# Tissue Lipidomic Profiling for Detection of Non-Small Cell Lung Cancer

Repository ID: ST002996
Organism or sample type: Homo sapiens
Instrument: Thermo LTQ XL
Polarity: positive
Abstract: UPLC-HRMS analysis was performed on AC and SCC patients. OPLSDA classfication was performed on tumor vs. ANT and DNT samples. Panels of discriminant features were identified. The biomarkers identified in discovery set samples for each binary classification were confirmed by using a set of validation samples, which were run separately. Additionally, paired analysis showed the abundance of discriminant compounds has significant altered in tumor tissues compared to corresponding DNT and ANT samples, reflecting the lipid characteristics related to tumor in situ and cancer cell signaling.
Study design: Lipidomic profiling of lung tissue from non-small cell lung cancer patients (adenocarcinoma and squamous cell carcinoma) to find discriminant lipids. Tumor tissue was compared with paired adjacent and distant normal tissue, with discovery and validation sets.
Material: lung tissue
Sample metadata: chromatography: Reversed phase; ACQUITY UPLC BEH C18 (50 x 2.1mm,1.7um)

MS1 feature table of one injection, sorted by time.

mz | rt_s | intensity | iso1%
285.200 | 42 | 4.1e6 | -
337.229 | 42 | 3.5e6 | -
171.147 | 42 | 3.2e6 | -
287.240 | 42 | 3.1e6 | -
621.296 | 44 | 3.8e6 | -
321.256 | 44 | 3.4e6 | -
126.101 | 44 | 2.9e6 | -
394.290 | 46 | 4.9e6 | -
324.271 | 46 | 4.4e6 | -
189.132 | 46 | 4.2e6 | -
461.282 | 46 | 3.7e6 | -
465.340 | 46 | 3.0e6 | -
316.318 | 47 | 4.3e6 | -
458.317 | 47 | 3.4e6 | -
440.353 | 48 | 4.8e6 | -
352.302 | 49 | 4.9e6 | -
373.231 | 49 | 4.5e6 | -
279.228 | 49 | 3.3e6 | -
396.327 | 49 | 3.2e6 | -
258.276 | 49 | 3.1e6 | -
509.282 | 49 | 3.1e6 | -
285.295 | 51 | 4.8e6 | -
286.271 | 51 | 3.0e6 | -
151.033 | 51 | 2.3e6 | -
354.332 | 52 | 3.2e6 | -
418.384 | 54 | 3.7e6 | -
103.111 | 54 | 3.0e6 | -
551.349 | 54 | 2.6e6 | -
524.293 | 55 | 4.3e6 | -
558.289 | 55 | 4.2e6 | -
546.349 | 57 | 4.6e6 | -
324.286 | 57 | 4.3e6 | -
450.353 | 58 | 4.6e6 | -
449.260 | 58 | 2.7e6 | -
502.310 | 59 | 4.8e6 | -
314.301 | 60 | 4.0e6 | -
548.294 | 60 | 4.0e6 | -
572.365 | 62 | 2.8e6 | -
326.302 | 63 | 3.8e6 | -
254.245 | 67 | 4.2e6 | -
414.353 | 68 | 4.8e6 | -
310.307 | 75 | 3.7e6 | -
650.433 | 81 | 4.4e6 | -
466.326 | 81 | 4.2e6 | -
477.293 | 83 | 3.4e6 | -
336.323 | 83 | 2.6e6 | -
455.388 | 87 | 4.7e6 | -
297.287 | 87 | 3.0e6 | -
472.394 | 88 | 4.5e6 | -
270.312 | 88 | 4.0e6 | -
550.380 | 88 | 3.9e6 | -
131.089 | 88 | 2.5e6 | -
188.174 | 92 | 3.0e6 | -
318.297 | 93 | 3.8e6 | -
304.258 | 95 | 3.0e6 | -
118.085 | 97 | 2.6e6 | -
356.349 | 98 | 2.9e6 | -
404.184 | 98 | 2.6e6 | -
583.319 | 99 | 2.5e6 | -
508.334 | 100 | 3.3e6 | -
538.383 | 108 | 3.5e6 | -
137.045 | 110 | 2.9e6 | -
130.158 | 115 | 2.5e6 | -
508.433 | 120 | 3.5e6 | -
407.330 | 123 | 3.8e6 | -
325.319 | 124 | 4.8e6 | -
508.373 | 124 | 2.7e6 | -
480.341 | 128 | 2.6e6 | -
591.578 | 130 | 2.7e6 | -
302.303 | 131 | 2.3e6 | -
319.298 | 135 | 3.3e6 | -
645.625 | 137 | 3.6e6 | -
369.350 | 137 | 2.3e6 | -
137.045 | 138 | 1.8e6 | -
368.424 | 149 | 4.7e6 | -
564.437 | 154 | 4.7e6 | -
622.442 | 154 | 4.0e6 | -
280.263 | 154 | 3.4e6 | -
552.400 | 157 | 2.1e6 | -
591.456 | 160 | 3.7e6 | -
130.159 | 161 | 3.5e6 | -
510.451 | 163 | 4.6e6 | -
137.045 | 163 | 2.8e6 | -
102.128 | 163 | 2.1e6 | -
484.435 | 164 | 4.7e6 | -
274.273 | 164 | 3.3e6 | -
380.424 | 172 | 3.4e6 | -
536.465 | 175 | 3.7e6 | -
103.112 | 177 | 4.1e6 | -
586.466 | 178 | 3.4e6 | -
606.445 | 180 | 5.1e6 | -
482.321 | 183 | 2.4e6 | -
774.558 | 185 | 4.5e6 | -
256.262 | 189 | 2.7e6 | -
407.330 | 192 | 3.5e6 | -
798.558 | 193 | 2.7e6 | -
816.569 | 195 | 3.6e6 | -
130.158 | 195 | 1.8e6 | -
884.537 | 196 | 3.5e6 | -
642.433 | 202 | 3.7e6 | -
